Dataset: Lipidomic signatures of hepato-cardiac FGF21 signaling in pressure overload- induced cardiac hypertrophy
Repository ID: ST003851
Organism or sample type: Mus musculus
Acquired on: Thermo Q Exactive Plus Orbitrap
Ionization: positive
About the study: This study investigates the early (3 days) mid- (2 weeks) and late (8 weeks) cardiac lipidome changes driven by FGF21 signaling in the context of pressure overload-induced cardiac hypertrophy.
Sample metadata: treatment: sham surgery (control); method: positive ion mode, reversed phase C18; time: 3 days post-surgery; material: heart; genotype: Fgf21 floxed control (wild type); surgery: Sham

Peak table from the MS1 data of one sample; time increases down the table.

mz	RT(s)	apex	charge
338.3408	469	2.4e5	-
239.1483	469	1.8e5	-
438.2972	469	9.6e4	-
540.4463	469	9.3e4	-
627.5342	470	5.9e5	1
800.5187	470	4.2e5	1
716.5587	470	3.4e5	-
637.5190	470	3.3e5	1
826.5555	470	2.8e5	-
865.6423	470	2.3e5	-
815.5748	470	1.8e5	-
528.4102	470	1.7e5	-
913.6624	470	1.6e5	1
388.2533	470	1.6e5	-
879.6566	470	1.4e5	-
572.4365	470	1.2e5	-
885.6329	470	1.2e5	-
520.0483	470	1.1e5	-
712.5287	470	8.5e4	-
258.2786	470	7.9e4	-
194.1172	472	4.3e5	-
601.5184	472	2.9e5	1
482.4044	472	1.4e5	-
788.6148	472	1.2e5	-
788.5586	472	1.1e5	-
230.2473	472	8.8e4	-
487.5059	472	8.6e4	-
858.5977	472	8.4e4	-
227.2113	472	7.5e4	-
534.3890	474	2.4e5	3
836.5879	474	1.7e5	-
802.0816	474	1.7e5	-
829.6399	474	1.7e5	-
1484.0664	474	1.5e5	1
864.6211	474	1.4e5	-
886.6332	474	1.1e5	-
682.5395	474	1.0e5	-
875.6436	474	1.0e5	-
872.6175	474	1.0e5	-
813.5448	474	9.3e4	-
